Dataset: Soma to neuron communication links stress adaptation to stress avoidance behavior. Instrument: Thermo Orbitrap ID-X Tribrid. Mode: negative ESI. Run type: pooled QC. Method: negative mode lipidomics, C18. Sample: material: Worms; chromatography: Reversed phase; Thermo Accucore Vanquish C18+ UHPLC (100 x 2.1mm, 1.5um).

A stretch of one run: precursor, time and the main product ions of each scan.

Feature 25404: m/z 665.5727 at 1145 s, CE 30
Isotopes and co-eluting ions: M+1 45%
	586.144, 78.67
	351.359, 100.00
	272.160, 91.76
	264.968, 75.11
	96.076, 77.00

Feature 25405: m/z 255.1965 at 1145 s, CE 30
	255.233, 100.00
	255.199, 5.94
	255.163, 0.72

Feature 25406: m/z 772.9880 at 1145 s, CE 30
	712.685, 14.65
	484.470, 2.66
	441.243, 5.20
	439.226, 9.31
	315.769, 3.60
	306.252, 8.97
	305.249, 54.79
	304.237, 25.88
	303.233, 100.00
	301.218, 6.27
	281.250, 4.70
	209.848, 2.92
	152.996, 19.65
	86.048, 2.92

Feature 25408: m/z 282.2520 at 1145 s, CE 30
	282.252, 100.00
	201.026, 9.23
	162.190, 5.73
	150.083, 6.08
	78.090, 6.18

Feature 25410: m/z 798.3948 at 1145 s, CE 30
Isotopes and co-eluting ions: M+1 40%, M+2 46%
	790.328, 100.00
	325.632, 98.73
	282.646, 85.69
	203.259, 95.51
	183.228, 84.03
	172.718, 97.51
	132.246, 92.09

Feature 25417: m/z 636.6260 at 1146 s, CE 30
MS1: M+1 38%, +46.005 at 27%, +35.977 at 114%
	636.631, 100.00
	618.619, 1.93
	605.607, 2.45
	604.605, 19.07
	589.612, 1.94
	588.609, 17.04
	408.385, 10.60
	393.393, 5.33
	392.456, 1.64
	392.390, 55.52
	368.361, 1.41
	367.357, 8.98
	366.375, 4.37
	350.354, 1.20
	349.347, 13.81
	286.276, 2.69
	254.247, 1.64
	225.222, 9.81

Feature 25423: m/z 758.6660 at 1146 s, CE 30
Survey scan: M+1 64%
	735.481, 6.61
	432.272, 6.75
	392.124, 8.03
	359.862, 6.65
	303.236, 10.44
	281.252, 6.20
	226.274, 6.37
	223.168, 7.39
	121.029, 100.00
	114.009, 7.34
	98.109, 6.57
	96.964, 6.67

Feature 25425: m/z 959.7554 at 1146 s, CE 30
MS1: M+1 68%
	728.553, 100.00
	617.224, 91.31
	539.968, 99.61
	248.165, 93.12
	160.831, 90.82

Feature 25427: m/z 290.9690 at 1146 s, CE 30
	274.071, 11.71
	127.001, 21.74
	61.988, 100.00
	59.014, 28.42

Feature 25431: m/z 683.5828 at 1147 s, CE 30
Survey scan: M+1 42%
	623.577, 100.00
	354.220, 77.93
	202.949, 81.88
	198.092, 71.29
	131.080, 77.83

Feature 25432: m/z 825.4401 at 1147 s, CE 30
	814.188, 34.91
	344.392, 33.23
	172.826, 31.32
	145.051, 100.00
	87.009, 54.54

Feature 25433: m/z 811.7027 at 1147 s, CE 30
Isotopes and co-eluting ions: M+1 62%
	800.421, 76.51
	365.476, 72.85
	230.231, 100.00
	96.394, 85.99

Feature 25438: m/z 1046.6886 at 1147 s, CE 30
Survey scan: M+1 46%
	588.824, 7.90
	284.271, 5.77
	283.301, 7.87
	283.264, 100.00

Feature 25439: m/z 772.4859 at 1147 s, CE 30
	711.673, 9.89
	521.984, 4.48
	484.983, 3.59
	478.086, 4.11
	439.224, 6.89
	325.313, 5.81
	306.252, 8.93
	305.248, 61.38
	304.237, 17.53
	303.275, 8.07
	303.233, 100.00
	301.218, 6.16
	152.995, 20.25
	141.000, 4.89
	117.913, 4.71
	111.877, 3.81

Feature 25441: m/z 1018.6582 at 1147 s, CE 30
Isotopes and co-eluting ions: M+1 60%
	500.989, 6.86
	364.808, 7.31
	303.231, 7.93
	302.220, 13.48
	301.219, 25.76
	281.252, 8.53
	269.249, 18.99
	255.232, 100.00
	153.153, 8.40

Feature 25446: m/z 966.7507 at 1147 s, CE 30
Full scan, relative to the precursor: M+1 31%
	745.226, 7.68
	379.427, 9.09
	322.082, 7.06
	281.249, 100.00
	279.234, 26.61
	267.233, 36.23
	253.218, 21.39
	239.200, 9.63
	205.142, 7.76
	195.124, 7.69

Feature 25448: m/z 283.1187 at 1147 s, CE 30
	201.026, 100.00

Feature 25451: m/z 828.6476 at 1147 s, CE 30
	828.650, 31.96
	399.235, 20.24
	395.389, 34.55
	295.265, 98.39
	281.249, 72.41
	267.233, 30.00
	253.217, 100.00
	148.952, 28.54
	143.007, 18.29
	107.004, 25.32

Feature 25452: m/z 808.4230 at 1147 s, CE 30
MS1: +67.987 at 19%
	404.926, 93.70
	236.360, 89.16
	172.604, 83.35
	148.907, 88.28
	122.660, 94.04
	88.009, 100.00

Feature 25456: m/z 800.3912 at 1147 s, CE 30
	679.644, 31.37
	678.641, 58.11
	630.619, 3.62
	436.417, 6.01
	411.384, 4.04
	348.236, 2.91
	323.051, 2.48
	122.033, 6.68
	121.029, 100.00

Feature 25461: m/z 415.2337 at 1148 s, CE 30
	415.231, 20.50
	59.014, 100.00

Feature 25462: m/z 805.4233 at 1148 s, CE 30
	708.506, 100.00
	669.765, 89.11
	304.703, 89.84
	258.299, 84.67
	210.166, 87.60
	121.031, 88.04

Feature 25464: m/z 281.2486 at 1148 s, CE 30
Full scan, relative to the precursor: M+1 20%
	281.249, 100.00
	116.972, 0.61

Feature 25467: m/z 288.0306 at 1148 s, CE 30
	228.981, 4.95
	227.973, 15.88
	203.973, 11.05
	185.963, 5.75
	59.014, 100.00

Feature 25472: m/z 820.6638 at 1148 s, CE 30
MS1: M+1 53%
	234.579, 2.78
	141.017, 100.00

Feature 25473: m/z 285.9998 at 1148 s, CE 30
	71.958, 11.91
	59.014, 100.00

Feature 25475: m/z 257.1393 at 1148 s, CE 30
	257.140, 100.00
	168.062, 36.02

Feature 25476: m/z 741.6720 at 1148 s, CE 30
	682.661, 5.96
	681.656, 100.00
	680.652, 11.55
	679.644, 4.32
	663.647, 3.34
	645.639, 5.89
	451.432, 6.90
	450.435, 3.97
	439.435, 12.51
	438.430, 7.43
	437.421, 2.90
	411.407, 4.82
	410.401, 2.89
	396.396, 5.77
	395.396, 3.10
	281.250, 3.92
	254.221, 4.25
	253.218, 5.79

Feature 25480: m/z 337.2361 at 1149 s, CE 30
	288.454, 23.43
	255.233, 100.00
	123.022, 25.54
	63.993, 23.08

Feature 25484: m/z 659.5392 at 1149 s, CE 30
	168.335, 100.00
	112.811, 99.95
	74.812, 95.56

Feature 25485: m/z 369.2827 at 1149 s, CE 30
	369.284, 100.00
	228.268, 18.30
	169.267, 16.42
	84.371, 16.08
	61.278, 17.31
	59.014, 19.36

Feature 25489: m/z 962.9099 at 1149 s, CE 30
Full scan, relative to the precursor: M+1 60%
	679.646, 8.07
	678.640, 100.00
	509.858, 7.36
	283.263, 9.33
	225.046, 6.94
	205.179, 6.25

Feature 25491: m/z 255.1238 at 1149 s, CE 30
	255.259, 2.00
	255.233, 100.00
	255.199, 6.37
	255.163, 1.24

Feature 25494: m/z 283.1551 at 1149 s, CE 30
	283.264, 100.00
	283.198, 1.14

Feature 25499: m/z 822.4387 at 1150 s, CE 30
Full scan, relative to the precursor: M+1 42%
	260.189, 8.51
	173.045, 11.36
	142.020, 8.81
	141.017, 100.00
	106.979, 7.40

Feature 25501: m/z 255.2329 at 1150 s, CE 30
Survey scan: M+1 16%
	255.233, 100.00
	173.046, 0.74

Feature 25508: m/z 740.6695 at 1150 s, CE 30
	683.663, 92.38
	645.945, 100.00
	548.282, 78.86
	281.248, 80.57
	152.996, 95.90

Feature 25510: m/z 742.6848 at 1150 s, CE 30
	682.804, 8.23
	682.661, 100.00
	681.662, 13.31
	452.441, 11.65
	451.436, 8.70
	440.438, 7.12
	439.438, 14.17
	281.249, 14.67
	234.985, 6.91
	204.159, 5.66

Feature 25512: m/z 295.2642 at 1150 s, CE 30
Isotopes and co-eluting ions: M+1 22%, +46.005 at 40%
	295.266, 100.00
	255.089, 18.84
	243.223, 22.55
	213.147, 20.83
	57.032, 19.56

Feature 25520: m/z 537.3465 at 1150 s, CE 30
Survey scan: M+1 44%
	477.325, 53.86
	386.817, 29.30
	376.707, 29.27
	194.181, 29.96
	158.138, 25.98
	111.045, 25.95
	68.097, 25.81
	61.988, 34.03
	59.014, 100.00

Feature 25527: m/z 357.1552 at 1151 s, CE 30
	129.496, 28.32
	87.009, 36.21
	84.750, 24.63
	59.014, 100.00
	51.688, 25.93

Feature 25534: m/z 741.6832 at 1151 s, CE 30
	682.659, 5.94
	681.657, 100.00
	680.655, 12.32
	663.650, 5.23
	649.641, 3.78
	645.633, 5.83
	633.643, 4.90
	451.432, 13.40
	450.432, 7.45
	439.435, 15.70
	438.429, 9.11
	411.406, 3.92
	395.396, 7.17
	281.250, 6.33
	254.221, 3.48
	253.218, 10.46
	201.152, 3.01
	158.975, 2.84

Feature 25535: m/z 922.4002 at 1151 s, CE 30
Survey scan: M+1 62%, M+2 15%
	215.446, 16.64
	201.540, 15.94
	158.976, 32.47
	100.941, 16.36
	100.934, 100.00
	97.660, 15.78

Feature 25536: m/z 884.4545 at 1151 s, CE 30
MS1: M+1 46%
	660.908, 10.44
	474.501, 9.41
	173.046, 13.22
	121.030, 100.00

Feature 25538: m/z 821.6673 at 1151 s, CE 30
	429.359, 12.66
	280.112, 12.02
	239.875, 13.28
	141.017, 100.00

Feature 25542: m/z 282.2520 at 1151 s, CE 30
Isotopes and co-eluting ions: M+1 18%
	282.252, 100.00
	277.164, 6.21
	172.001, 6.16
	132.980, 6.09

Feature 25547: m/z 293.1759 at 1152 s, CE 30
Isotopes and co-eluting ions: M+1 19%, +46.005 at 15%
	293.178, 65.72
	285.058, 22.16
	249.187, 61.08
	193.160, 100.00

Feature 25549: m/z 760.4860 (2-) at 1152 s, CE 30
	1120.028, 4.36
	1114.961, 4.05
	441.243, 8.43
	439.228, 13.33
	305.249, 58.40
	304.237, 11.49
	303.233, 100.00
	281.250, 10.54
	280.238, 7.23
	279.233, 51.27
	277.218, 15.81
	246.208, 3.15
	171.994, 3.46
	152.996, 30.37

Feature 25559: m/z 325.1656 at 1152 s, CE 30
	325.169, 100.00
	320.830, 55.78
	311.142, 57.88
	191.816, 60.42
	101.025, 56.26

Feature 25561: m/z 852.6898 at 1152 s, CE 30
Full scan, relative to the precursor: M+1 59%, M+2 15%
	796.802, 9.75
	786.875, 8.70
	495.566, 8.86
	173.046, 18.43
	141.017, 100.00

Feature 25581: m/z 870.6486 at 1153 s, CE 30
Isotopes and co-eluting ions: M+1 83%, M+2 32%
	500.421, 10.29
	158.976, 67.48
	100.933, 100.00

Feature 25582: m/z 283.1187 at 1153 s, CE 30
	201.024, 100.00

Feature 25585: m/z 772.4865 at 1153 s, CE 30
	712.673, 72.90
	711.671, 100.00
	452.407, 5.97
	441.417, 10.66
	398.372, 8.73
	397.376, 10.77
	305.248, 25.78
	303.233, 47.68
	152.996, 9.11
	121.030, 4.54

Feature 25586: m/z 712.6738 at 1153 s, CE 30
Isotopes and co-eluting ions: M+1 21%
	712.675, 100.00
	454.417, 8.56
	441.414, 10.36
	399.374, 8.54
	398.373, 17.48
	397.373, 10.93
	225.946, 6.90

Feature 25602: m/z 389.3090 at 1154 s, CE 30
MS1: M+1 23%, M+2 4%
	369.287, 3.30
	59.014, 100.00

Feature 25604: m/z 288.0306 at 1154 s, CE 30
	228.980, 4.68
	227.973, 14.84
	203.973, 10.23
	185.962, 5.41
	59.014, 100.00

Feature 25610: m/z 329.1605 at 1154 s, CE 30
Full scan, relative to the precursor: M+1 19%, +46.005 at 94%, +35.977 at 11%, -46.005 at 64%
	329.163, 73.34
	253.191, 24.45
	149.957, 24.28
	143.072, 27.20
	59.014, 100.00

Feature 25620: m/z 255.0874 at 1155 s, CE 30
	173.046, 100.00

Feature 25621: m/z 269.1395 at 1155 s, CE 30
	133.690, 100.00

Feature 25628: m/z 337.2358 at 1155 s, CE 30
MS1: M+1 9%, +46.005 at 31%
	268.451, 17.09
	255.233, 100.00
	221.619, 16.97
	200.778, 16.58
	87.805, 17.97
	60.432, 17.54

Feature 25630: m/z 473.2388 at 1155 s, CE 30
	407.445, 20.76
	190.816, 17.30
	59.014, 100.00
	54.070, 19.11

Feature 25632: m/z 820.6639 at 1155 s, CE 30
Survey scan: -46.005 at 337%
	392.089, 100.00
	142.205, 80.81
	142.184, 92.29
	136.223, 88.43
	132.229, 80.52
	102.804, 88.67
	86.619, 91.80

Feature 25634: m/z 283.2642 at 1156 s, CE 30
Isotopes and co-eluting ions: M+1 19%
	283.264, 100.00
	201.026, 0.59

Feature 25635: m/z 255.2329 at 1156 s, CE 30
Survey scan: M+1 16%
	255.233, 100.00
	211.134, 0.57

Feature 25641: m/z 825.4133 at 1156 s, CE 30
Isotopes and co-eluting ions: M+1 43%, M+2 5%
	480.869, 95.80
	230.319, 100.00
	178.847, 92.29
	148.510, 91.60
	111.938, 80.91
	89.731, 86.04

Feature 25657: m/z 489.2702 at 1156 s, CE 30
	247.889, 95.17
	95.645, 91.31
	73.472, 94.24
	57.723, 100.00

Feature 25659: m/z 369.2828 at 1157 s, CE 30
	369.288, 100.00
	72.770, 13.76
	59.014, 29.86
	56.147, 16.82

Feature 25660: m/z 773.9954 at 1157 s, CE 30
	441.242, 4.61
	439.228, 5.37
	306.252, 18.03
	305.294, 4.12
	305.249, 100.00
	304.237, 18.10
	303.233, 84.77
	259.244, 2.19
	152.996, 22.96
	100.934, 2.19

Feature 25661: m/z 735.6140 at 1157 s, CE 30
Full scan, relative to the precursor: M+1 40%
	175.594, 100.00
	127.125, 95.41
	87.854, 99.71

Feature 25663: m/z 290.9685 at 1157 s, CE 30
	215.202, 7.77
	162.966, 7.39
	61.988, 100.00
	59.014, 16.97

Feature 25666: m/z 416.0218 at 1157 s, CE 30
	59.014, 100.00
	57.908, 18.38
	52.951, 20.23

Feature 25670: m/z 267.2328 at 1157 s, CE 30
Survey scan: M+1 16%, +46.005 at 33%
	267.233, 100.00
	217.953, 6.47

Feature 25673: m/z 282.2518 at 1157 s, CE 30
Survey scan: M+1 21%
	282.252, 100.00
	210.932, 6.19
	203.919, 6.48
	201.026, 6.81
	127.913, 5.59
	110.116, 5.65

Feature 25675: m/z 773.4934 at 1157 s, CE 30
	441.241, 5.64
	440.235, 2.82
	439.226, 7.76
	306.254, 17.99
	305.295, 3.23
	305.249, 100.00
	305.203, 3.47
	304.236, 13.35
	303.233, 81.45
	259.244, 2.07
	152.996, 25.73
	121.029, 3.95
